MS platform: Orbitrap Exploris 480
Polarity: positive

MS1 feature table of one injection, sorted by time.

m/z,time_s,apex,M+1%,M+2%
997.850,136,8.7e4,-,-
960.813,136,6.8e4,112,-
988.263,136,3.8e4,-,-
986.780,136,3.8e4,-,-
993.319,136,3.8e4,-,-
974.510,136,3.6e4,-,-
987.206,136,3.4e4,92,-
977.052,136,3.3e4,-,-
985.337,136,2.3e4,-,-
952.085,137,5.8e4,50,-
972.510,137,4.6e4,-,-
981.765,137,3.5e4,-,-
977.132,137,3.4e4,-,-
963.000,137,3.0e4,-,-
953.673,137,1.7e5,-,-
965.098,137,6.2e4,-,-
983.339,137,5.4e4,-,-
959.575,137,4.8e4,-,-
952.420,137,4.2e4,-,-
958.183,137,3.9e4,-,-
965.426,137,3.3e4,-,-
957.225,137,3.1e4,-,-
956.183,137,3.0e4,-,-
957.936,137,3.0e4,-,-
970.237,137,2.7e4,-,-
997.283,138,7.7e4,-,-
983.178,138,7.1e4,-,-
999.690,138,5.7e4,-,-
961.018,138,5.3e4,-,-
979.568,138,4.9e4,-,-
963.293,138,4.2e4,-,-
966.543,138,4.2e4,-,-
997.112,138,3.8e4,-,-
962.389,138,3.3e4,-,-
958.099,138,2.9e4,-,-
991.610,139,4.7e4,-,-
971.046,139,4.0e4,-,-
968.542,139,4.0e4,-,-
977.587,139,3.5e4,-,-
999.536,139,3.5e4,-,-
972.164,139,3.4e4,159,-
953.540,139,1.1e5,-,-
954.794,139,9.0e4,-,-
972.968,139,8.4e4,-,-
973.420,139,6.2e4,-,-
962.052,139,5.4e4,79,-
966.091,139,5.2e4,160,-
996.051,139,5.1e4,-,-
957.109,139,5.0e4,-,-
996.501,139,4.8e4,-,-
963.356,139,3.1e4,-,-
994.785,140,9.3e4,-,-
975.660,140,8.0e4,57,-
977.729,140,6.2e4,-,-
962.615,140,6.1e4,-,-
998.429,140,5.8e4,-,-
976.534,141,5.8e4,-,-
996.790,141,5.6e4,-,-
982.338,141,5.6e4,-,-
1024.976,143,2.0e5,-,-
1002.997,143,1.5e5,-,-
1023.051,143,1.2e5,-,-
1025.606,143,1.2e5,38,-
1010.005,143,1.2e5,-,-
1047.824,143,1.0e5,70,-
1022.957,143,9.7e4,-,-
1049.949,143,6.9e4,-,-
1021.756,143,6.5e4,-,-
1002.563,143,5.6e4,-,-
1035.595,143,5.6e4,247,-
1006.768,143,5.6e4,-,-
1005.765,143,4.3e4,-,-
1019.503,143,4.1e4,-,-
1022.871,143,3.9e4,-,-
1048.225,143,3.4e4,-,-
1016.951,144,1.0e5,-,-
1007.654,144,9.6e4,-,-
1034.535,144,7.2e4,76,-
1047.588,144,7.1e4,-,-
1001.073,144,6.7e4,-,-
1026.953,144,6.6e4,-,-
1049.672,144,6.3e4,-,-
1031.057,144,6.2e4,-,-
1012.723,144,5.2e4,-,-
1018.784,144,3.8e4,-,-
1035.650,144,3.7e4,-,-
1039.165,144,3.6e4,-,-
1001.730,144,3.3e4,-,-
1005.342,144,2.4e4,-,-
1018.548,144,1.5e5,-,-
1014.683,144,1.5e5,-,-
1016.027,144,1.5e5,-,-
1042.553,144,1.1e5,62,-
1049.883,144,7.5e4,-,-
1015.945,144,7.5e4,-,-
1037.049,144,5.7e4,132,-
1033.522,144,4.8e4,-,-
1040.841,144,4.5e4,-,-
1002.730,144,4.5e4,-,-
1011.381,144,3.9e4,172,-
1030.822,144,3.8e4,-,-
1010.119,144,3.3e4,-,-
1021.675,144,3.1e4,-,-
1008.390,144,2.2e4,-,-
1030.593,144,1.9e4,-,-
1023.927,145,1.6e5,-,-
1031.985,145,1.4e5,81,-
1008.514,145,1.1e5,54,-
1035.766,145,1.1e5,-,-
1004.914,145,1.0e5,-,-
1008.084,145,8.8e4,-,-
1006.722,145,7.2e4,-,-
1010.592,145,6.1e4,-,-
1021.825,145,6.0e4,-,-
1025.975,145,6.0e4,-,-
1034.756,145,5.9e4,-,-
1009.070,145,5.9e4,170,-
1046.041,145,5.7e4,-,-
1022.161,145,5.0e4,-,-
1013.932,145,4.6e4,-,-
1018.883,145,4.2e4,-,-
1007.974,145,4.1e4,-,-
1006.601,145,4.1e4,-,-
1003.997,145,3.9e4,151,-
1000.546,145,3.9e4,-,-
1049.779,145,3.7e4,-,-
1043.119,145,3.6e4,-,-
1044.020,145,2.8e4,-,-
1028.591,146,1.0e5,-,-
1010.723,146,8.9e4,-,-
1038.929,146,8.7e4,-,-
1019.852,146,8.5e4,-,-
1025.940,146,7.7e4,-,-
1015.855,146,7.3e4,-,-
1029.145,146,6.6e4,263,-
1027.709,146,5.8e4,81,-
1034.825,146,5.6e4,-,-
1030.152,146,4.6e4,-,-
1001.539,146,4.4e4,-,-
1028.152,146,3.9e4,-,-
1047.017,146,3.0e4,-,-
1046.419,146,3.0e4,-,-
1029.959,146,2.9e4,-,-
1010.192,146,2.7e4,239,-
1020.736,146,2.6e4,-,-
1003.227,146,2.6e4,-,-
1032.131,146,2.6e4,-,-
1028.238,146,2.0e4,-,-
1034.922,147,1.4e5,-,-
1030.675,147,1.3e5,-,-
1038.013,147,1.2e5,-,-
1039.630,147,1.1e5,-,-
1048.946,147,9.2e4,-,-
1017.036,147,8.6e4,29,-
1004.966,147,8.3e4,-,-
1038.558,147,8.2e4,-,-
1023.656,147,7.2e4,59,39
1039.767,147,6.2e4,-,-
1026.553,147,5.9e4,-,-
1041.946,147,4.8e4,-,-
1015.564,147,4.3e4,-,-
1015.128,147,3.8e4,-,-
1010.310,147,3.2e4,-,-
1026.665,147,3.1e4,-,-
1045.293,147,3.0e4,-,-
1025.047,147,2.7e4,77,-
1049.018,147,2.5e4,-,-
1014.757,147,2.4e4,-,-
1004.057,147,1.7e4,-,-
1032.517,147,8.4e4,-,-
1021.513,147,4.9e4,86,-
1038.694,147,4.7e4,-,-
1011.537,147,4.2e4,241,-
1036.094,147,4.2e4,-,-
1019.100,147,3.3e4,-,-
1021.451,147,2.6e4,-,-
1019.451,147,2.5e4,-,-
1002.660,147,2.4e4,-,-
1010.474,147,2.1e4,-,-
1027.476,147,1.9e4,-,-
1019.270,147,1.8e4,-,-
1037.939,148,1.4e5,-,-
1045.649,148,1.2e5,-,-
1014.863,148,7.5e4,-,-
1048.654,148,7.2e4,-,-
1031.743,148,6.6e4,-,-
1028.816,148,6.4e4,-,-
1033.990,148,6.0e4,88,-
1014.387,148,5.9e4,-,-
1032.827,148,5.4e4,-,-
1007.142,148,5.1e4,-,-
1000.433,148,5.0e4,66,66
1007.731,148,5.0e4,-,-
1046.870,148,4.1e4,-,-
1002.343,148,3.6e4,-,-
1006.076,148,3.6e4,-,-
1017.410,148,3.2e4,-,-
1009.145,148,2.1e4,-,-
1032.902,149,1.7e5,-,-
1036.543,149,8.9e4,-,-
